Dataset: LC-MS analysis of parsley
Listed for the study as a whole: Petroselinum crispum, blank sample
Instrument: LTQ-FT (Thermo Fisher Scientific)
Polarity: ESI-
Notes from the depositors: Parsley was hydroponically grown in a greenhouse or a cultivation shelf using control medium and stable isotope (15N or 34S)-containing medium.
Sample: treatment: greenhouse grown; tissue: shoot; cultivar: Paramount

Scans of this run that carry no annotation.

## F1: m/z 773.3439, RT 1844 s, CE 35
431.069 ... 100
432.184 ... 93
730.177 ... 88
341.265 ... 47
654.307 ... 23
629.446 ... 23
342.166 ... 21
542.092 ... 21
684.245 ... 19
440.336 ... 19
641.473 ... 15
498.225 ... 14
533.003 ... 11
335.111 ... 10
612.282 ... 7
578.961 ... 7
468.288 ... 7
756.760 ... 7
337.384 ... 7
427.024 ... 6
710.310 ... 6
608.043 ... 6
310.344 ... 5
454.989 ... 5
513.220 ... 5
645.931 ... 4
309.123 ... 3

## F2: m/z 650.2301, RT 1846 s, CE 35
431.135 ... 100
218.078 ... 16

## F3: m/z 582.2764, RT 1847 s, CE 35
218.075 ... 100
564.233 ... 4
536.285 ... 3

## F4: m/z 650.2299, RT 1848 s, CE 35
431.160 ... 100
218.131 ... 16

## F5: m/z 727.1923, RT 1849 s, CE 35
709.092 ... 100
623.205 ... 13
386.972 ... 7
405.094 ... 7
321.059 ... 5
303.073 ... 4

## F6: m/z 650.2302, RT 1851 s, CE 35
431.120 ... 100
218.107 ... 16

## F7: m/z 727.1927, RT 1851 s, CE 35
709.182 ... 100
623.149 ... 12
387.118 ... 7
321.056 ... 5
405.085 ... 5
303.170 ... 4
685.134 ... 2

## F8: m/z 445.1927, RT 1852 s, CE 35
399.216 ... 100
401.086 ... 4

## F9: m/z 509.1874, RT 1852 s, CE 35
311.137 ... 100
463.039 ... 29
491.217 ... 14
292.965 ... 12
347.162 ... 11
161.056 ... 8
465.096 ... 7
462.112 ... 7
419.189 ... 5
190.930 ... 5
464.103 ... 5
148.863 ... 5
494.428 ... 4
220.892 ... 4
251.154 ... 4
422.211 ... 3
377.364 ... 2
218.978 ... 2

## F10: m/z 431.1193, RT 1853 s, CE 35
136.971 ... 100
299.153 ... 22
179.004 ... 9
293.127 ... 6
311.048 ... 6
281.182 ... 5
387.145 ... 4
191.101 ... 3

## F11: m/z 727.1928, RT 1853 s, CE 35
709.201 ... 100
623.123 ... 15
387.099 ... 7
321.104 ... 5
405.193 ... 4
303.193 ... 4
685.196 ... 3
581.087 ... 2

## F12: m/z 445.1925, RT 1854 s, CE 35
399.167 ... 100
401.177 ... 5

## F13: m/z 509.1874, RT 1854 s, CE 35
310.921 ... 100
462.922 ... 31
293.057 ... 11
491.192 ... 9
462.088 ... 6
449.228 ... 5
377.062 ... 5
347.074 ... 4
465.046 ... 3
160.998 ... 3
251.105 ... 3
275.320 ... 2
425.902 ... 2
477.236 ... 2
451.484 ... 2
375.259 ... 2
329.188 ... 2

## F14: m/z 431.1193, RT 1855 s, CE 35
137.044 ... 100
299.088 ... 22
179.055 ... 8
293.086 ... 6
311.177 ... 5
190.976 ... 5
387.147 ... 2
281.097 ... 2

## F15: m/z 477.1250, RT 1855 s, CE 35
459.201 ... 100
153.010 ... 87
345.322 ... 76
292.972 ... 44
387.355 ... 30
296.921 ... 29
431.295 ... 27
433.086 ... 26
135.060 ... 26
339.144 ... 24
271.116 ... 20
313.147 ... 19
397.336 ... 17
314.248 ... 14
288.135 ... 14
275.123 ... 14
262.856 ... 13
331.334 ... 12
315.301 ... 11
225.178 ... 11
432.123 ... 10
243.093 ... 10
336.234 ... 10
415.275 ... 10
337.264 ... 10
328.913 ... 9
312.166 ... 8
417.427 ... 8

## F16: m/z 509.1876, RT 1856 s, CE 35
311.041 ... 100
462.999 ... 22
293.118 ... 10
220.902 ... 7
491.185 ... 4
461.540 ... 3
160.899 ... 3
377.251 ... 2

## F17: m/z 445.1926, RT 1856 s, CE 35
399.268 ... 100
401.152 ... 9

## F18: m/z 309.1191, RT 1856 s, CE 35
118.982 ... 100
112.966 ... 85
100.918 ... 80
142.993 ... 55
178.928 ... 43
147.101 ... 36
130.943 ... 30
263.137 ... 25
161.025 ... 23
88.951 ... 16
148.856 ... 12
217.079 ... 12
181.075 ... 10
124.953 ... 10
290.761 ... 4
129.043 ... 4
94.916 ... 3
189.107 ... 2

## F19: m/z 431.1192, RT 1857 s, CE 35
137.046 ... 100
299.136 ... 21
179.089 ... 10
191.047 ... 5
293.153 ... 4
311.078 ... 4
387.203 ... 2
281.059 ... 2

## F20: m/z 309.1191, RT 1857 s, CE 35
119.001 ... 100
113.027 ... 80
101.012 ... 64
143.029 ... 48
147.081 ... 39
130.933 ... 28
179.032 ... 28
160.995 ... 19
89.084 ... 15
263.150 ... 15
148.862 ... 8
181.003 ... 8
124.994 ... 7
114.987 ... 4
187.176 ... 3
245.187 ... 2
128.983 ... 2
217.027 ... 2
191.094 ... 2
291.342 ... 2

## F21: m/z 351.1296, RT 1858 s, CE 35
189.146 ... 100
291.171 ... 79
261.024 ... 40
231.113 ... 19
333.170 ... 9
305.200 ... 4
127.096 ... 4
171.001 ... 3

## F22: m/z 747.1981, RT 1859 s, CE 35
315.097 ... 100

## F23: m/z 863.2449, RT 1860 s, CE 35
432.216 ... 100
431.166 ... 86
846.411 ... 3

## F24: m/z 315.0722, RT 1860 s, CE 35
152.954 ... 100
151.944 ... 37
165.024 ... 15
163.110 ... 10
224.994 ... 8
109.007 ... 8
108.029 ... 6
150.997 ... 5
181.090 ... 4
195.086 ... 4
206.995 ... 4
179.028 ... 3
135.020 ... 3
177.073 ... 2

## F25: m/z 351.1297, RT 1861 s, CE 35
189.137 ... 100
291.178 ... 89
261.055 ... 39
231.170 ... 13
333.103 ... 6
171.055 ... 5
127.120 ... 4
321.262 ... 4
212.942 ... 3
128.976 ... 2

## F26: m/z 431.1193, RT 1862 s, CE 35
137.001 ... 100
299.052 ... 24
179.006 ... 10
138.061 ... 7
293.152 ... 7
311.153 ... 5
190.969 ... 4
387.168 ... 3
300.166 ... 3
281.068 ... 3
269.114 ... 2

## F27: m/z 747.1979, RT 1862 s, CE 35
315.093 ... 100

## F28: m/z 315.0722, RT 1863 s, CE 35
153.016 ... 100
152.007 ... 35
165.019 ... 14
162.988 ... 9
109.041 ... 9
225.139 ... 8
151.145 ... 7
108.009 ... 7
135.042 ... 4
207.076 ... 4
194.981 ... 4
181.116 ... 3
179.050 ... 3

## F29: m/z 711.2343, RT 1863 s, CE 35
431.115 ... 100
279.129 ... 86

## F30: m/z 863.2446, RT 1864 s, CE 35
431.226 ... 100

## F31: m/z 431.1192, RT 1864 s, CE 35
136.940 ... 100
138.060 ... 28
299.101 ... 14
300.144 ... 12
179.098 ... 8
293.061 ... 5
180.075 ... 4
191.046 ... 4
311.017 ... 4
312.175 ... 3
294.104 ... 2
281.226 ... 2
388.217 ... 2

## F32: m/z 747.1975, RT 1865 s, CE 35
315.100 ... 100
431.102 ... 2

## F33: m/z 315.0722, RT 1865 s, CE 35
152.977 ... 100
151.988 ... 35
164.999 ... 15
225.138 ... 9
108.942 ... 9
163.017 ... 9
150.962 ... 6
135.000 ... 6
195.130 ... 5
107.926 ... 5
207.071 ... 4
178.931 ... 3
180.974 ... 3
121.041 ... 2

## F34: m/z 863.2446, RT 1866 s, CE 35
431.127 ... 100

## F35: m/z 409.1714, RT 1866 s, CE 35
363.120 ... 100
361.258 ... 22
179.081 ... 9
277.161 ... 9
391.141 ... 3
161.013 ... 3
390.263 ... 3

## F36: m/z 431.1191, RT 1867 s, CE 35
136.959 ... 100
299.162 ... 23
179.065 ... 9
138.004 ... 7
293.078 ... 5
310.986 ... 4
191.098 ... 3
300.149 ... 3
281.195 ... 3
160.905 ... 2

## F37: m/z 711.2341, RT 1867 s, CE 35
431.294 ... 100
279.193 ... 90
667.155 ... 2

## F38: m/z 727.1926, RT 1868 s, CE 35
709.125 ... 100
710.120 ... 30
623.228 ... 13
387.018 ... 8
405.048 ... 7
321.101 ... 6
303.060 ... 5
624.306 ... 3
685.208 ... 2

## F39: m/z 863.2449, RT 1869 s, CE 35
431.221 ... 100

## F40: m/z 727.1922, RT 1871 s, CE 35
709.137 ... 100
710.198 ... 34
623.178 ... 14
387.030 ... 8
405.013 ... 7
321.076 ... 6
303.066 ... 4
624.291 ... 3

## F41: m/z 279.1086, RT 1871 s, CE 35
116.924 ... 100
113.018 ... 6
88.898 ... 6
100.989 ... 6
159.055 ... 6
119.011 ... 5
143.083 ... 4
178.999 ... 4

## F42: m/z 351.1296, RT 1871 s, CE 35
189.019 ... 100
291.169 ... 87
261.074 ... 36
231.135 ... 12
171.034 ... 5
333.171 ... 3
305.254 ... 3
127.106 ... 2

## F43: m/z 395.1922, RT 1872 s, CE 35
233.141 ... 100
377.207 ... 98
215.033 ... 76
349.200 ... 44
334.929 ... 8
351.219 ... 7
263.216 ... 3
153.032 ... 3
275.114 ... 3
303.367 ... 3
171.036 ... 3

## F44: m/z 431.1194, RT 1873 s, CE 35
301.012 ... 100
415.215 ... 52
168.026 ... 22
257.143 ... 19
239.157 ... 10
283.115 ... 8
136.918 ... 7
168.972 ... 7
150.060 ... 7
389.129 ... 6
167.104 ... 6
179.004 ... 4
223.127 ... 4
125.044 ... 3
138.040 ... 3
343.125 ... 3

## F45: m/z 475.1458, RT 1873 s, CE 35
457.099 ... 100
415.190 ... 44
175.061 ... 20
299.276 ... 14
413.170 ... 11
173.079 ... 11
343.204 ... 10
214.980 ... 10
156.984 ... 9
439.215 ... 7
369.109 ... 7
395.175 ... 7
357.233 ... 5
430.076 ... 4
341.337 ... 3
337.244 ... 3
398.956 ... 3
278.925 ... 3
339.134 ... 2
178.902 ... 2
431.106 ... 2
139.021 ... 2

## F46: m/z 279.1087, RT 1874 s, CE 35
116.938 ... 100
113.028 ... 7
100.982 ... 7
88.978 ... 6
118.949 ... 6
159.047 ... 5
143.031 ... 3
178.936 ... 2

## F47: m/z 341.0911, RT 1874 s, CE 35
179.040 ... 100
113.009 ... 97
118.983 ... 77
143.058 ... 75
160.997 ... 75
100.978 ... 50
130.885 ... 38
158.954 ... 33
295.112 ... 17
249.176 ... 16
148.854 ... 15
297.179 ... 7
322.258 ... 5
125.030 ... 5
135.071 ... 5
177.092 ... 5
323.127 ... 4
114.977 ... 4
257.131 ... 3
281.846 ... 3
176.067 ... 2
252.189 ... 2
296.099 ... 2
309.822 ... 2

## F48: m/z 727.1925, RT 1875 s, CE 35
709.122 ... 100
623.129 ... 13
387.062 ... 7
405.027 ... 6
321.128 ... 6
303.128 ... 4
685.238 ... 3
581.020 ... 2
563.123 ... 2

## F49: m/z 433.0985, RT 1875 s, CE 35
301.047 ... 100
415.140 ... 69
257.164 ... 21
167.972 ... 19
283.047 ... 11
239.133 ... 11
168.944 ... 7
150.041 ... 7
167.183 ... 7
389.181 ... 6
179.043 ... 6
136.985 ... 4
223.084 ... 3
125.036 ... 2
371.068 ... 2

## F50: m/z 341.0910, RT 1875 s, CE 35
178.920 ... 100
113.009 ... 81
119.012 ... 79
143.087 ... 70
100.932 ... 61
161.019 ... 58
158.982 ... 34
131.012 ... 28
295.244 ... 18
249.057 ... 16
134.937 ... 11
148.989 ... 8
124.887 ... 8
205.125 ... 6
116.054 ... 5
323.303 ... 5
210.071 ... 4
310.071 ... 4
309.215 ... 4
322.233 ... 3
201.976 ... 3
281.165 ... 3
311.257 ... 3
298.061 ... 3
207.147 ... 3
163.026 ... 2
217.175 ... 2

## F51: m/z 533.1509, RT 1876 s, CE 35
487.025 ... 100
325.036 ... 73
515.212 ... 61
473.035 ... 57
489.124 ... 53
347.957 ... 20
413.184 ... 18
357.060 ... 18
371.044 ... 17
497.355 ... 17
514.167 ... 16
305.248 ... 15
399.301 ... 15
443.166 ... 15
503.256 ... 15
450.141 ... 12
265.278 ... 11
495.355 ... 11
523.914 ... 10
179.048 ... 8
283.341 ... 7
311.279 ... 7
455.465 ... 7
401.796 ... 6
395.380 ... 6
187.059 ... 6
354.825 ... 5
457.282 ... 5
